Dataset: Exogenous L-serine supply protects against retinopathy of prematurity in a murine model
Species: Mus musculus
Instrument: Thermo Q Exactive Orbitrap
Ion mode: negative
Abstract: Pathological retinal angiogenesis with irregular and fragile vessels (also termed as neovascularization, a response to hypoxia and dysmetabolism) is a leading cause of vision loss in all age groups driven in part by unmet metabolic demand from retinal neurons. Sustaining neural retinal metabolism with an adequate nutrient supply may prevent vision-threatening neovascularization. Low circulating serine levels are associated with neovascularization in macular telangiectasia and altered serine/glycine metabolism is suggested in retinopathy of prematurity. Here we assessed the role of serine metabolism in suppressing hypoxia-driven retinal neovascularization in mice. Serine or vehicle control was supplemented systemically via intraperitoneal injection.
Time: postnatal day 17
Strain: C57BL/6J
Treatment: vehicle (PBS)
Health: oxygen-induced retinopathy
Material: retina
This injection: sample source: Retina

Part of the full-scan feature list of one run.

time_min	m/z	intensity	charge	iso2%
8.70	225.7945	1.9e4	-	-
8.70	206.0009	1.7e4	-	-
8.70	186.0173	1.6e4	-	-
8.72	335.0482	1.6e4	-	-
8.72	319.0064	1.5e4	-	-
8.74	315.0315	2.9e4	-	-
8.74	222.0429	2.0e4	-	-
8.74	166.0117	1.2e4	-	-
8.77	157.0112	7.1e4	-	-
8.79	149.0440	6.8e4	-	-
8.79	208.9844	4.8e4	-	-
8.79	112.9866	1.8e4	-	-
8.83	133.0128	7.4e4	-	-
8.83	226.0110	4.3e4	-	-
8.83	173.8276	3.4e4	-	-
8.83	189.0390	2.8e4	-	-
8.83	210.9815	2.0e4	-	-
8.83	106.0597	1.9e4	-	-
8.83	203.0924	1.3e4	-	-
8.85	111.0074	7.0e4	-	-
8.85	155.0447	3.5e4	-	-
8.88	132.0289	5.3e4	-	-
8.88	241.0291	5.1e4	-	-
8.88	293.0274	2.8e4	-	-
8.88	290.0871	2.0e4	-	-
8.88	130.0212	1.2e4	-	-
8.90	75.0075	6.4e4	-	-
8.90	252.9773	5.0e4	-	-
8.90	376.1173	4.8e4	1	-
8.90	138.8587	4.1e4	-	-
8.90	119.0336	2.8e4	-	-
8.90	279.0379	2.1e4	-	-
8.90	243.0262	2.0e4	-	-
8.90	117.0179	2.0e4	-	-
8.90	152.8822	1.9e4	-	-
8.90	194.9952	1.8e4	-	-
8.90	160.8405	1.7e4	-	-
8.90	344.0103	1.5e4	-	-
8.90	244.0217	1.5e4	-	-
8.90	150.8852	1.3e4	-	-
8.92	239.0023	9.7e4	-	-
8.92	238.0059	2.4e4	-	-
8.92	157.0604	1.4e4	-	-
8.92	148.8623	1.4e4	-	-
8.92	159.0760	1.2e4	-	-
8.95	307.0659	7.2e4	1	-
8.95	144.8682	4.3e4	-	-
8.95	146.8652	4.2e4	-	-
8.95	300.9668	3.9e4	-	-
8.95	215.0314	3.2e4	-	-
8.95	316.9796	2.9e4	-	-
8.95	108.9006	2.7e4	-	-
8.95	110.8976	1.8e4	-	-
8.95	135.0576	1.7e4	-	-
8.95	275.9804	1.3e4	-	-
8.97	209.9328	9.6e4	1	42
8.97	288.9077	8.3e4	-	-
8.97	166.9822	7.7e4	-	-
8.97	220.9697	7.4e4	-	-
8.97	276.9305	5.8e4	-	-
8.97	302.0649	4.7e4	-	-
8.97	276.9767	4.2e4	-	-
8.97	233.9229	4.0e4	-	-
8.97	336.8972	4.0e4	1	-
8.97	222.9667	3.7e4	-	-
8.97	257.9235	3.6e4	-	-
8.97	329.9213	3.5e4	-	-
8.97	198.9529	3.4e4	-	-
8.97	287.9103	3.3e4	-	-
8.97	78.9578	3.3e4	-	-
8.97	311.9108	3.2e4	-	-
8.97	259.9194	2.7e4	-	-
8.97	268.0485	2.6e4	-	-
8.97	234.9201	2.5e4	-	-
8.97	245.0419	2.4e4	-	-
8.97	364.8878	2.3e4	-	-
8.97	280.9367	2.2e4	-	-
8.97	212.9271	2.1e4	-	-
8.97	187.1074	1.9e4	-	-
8.97	292.8902	1.8e4	-	-
8.97	278.9738	1.7e4	-	-
8.97	174.9455	1.6e4	-	-
8.97	260.9167	1.5e4	-	-
8.97	302.1345	1.4e4	-	-
8.97	128.8907	1.4e4	-	-
8.97	275.9343	1.4e4	-	-
8.97	289.9074	1.3e4	-	-
9.00	195.0496	9.6e4	-	-
9.00	95.0602	7.7e4	-	-
9.00	221.0588	3.0e4	-	-
9.00	173.0028	2.6e4	-	-
9.00	215.1024	2.0e4	-	-
9.00	440.9908	2.0e4	-	-
9.00	130.9558	1.9e4	-	-
9.00	188.0912	1.8e4	-	-
9.00	211.0000	1.7e4	-	-
9.00	190.0343	1.6e4	-	-
9.00	310.9008	1.4e4	-	-
9.02	162.0392	5.8e4	-	-
9.02	256.0581	4.8e4	-	-
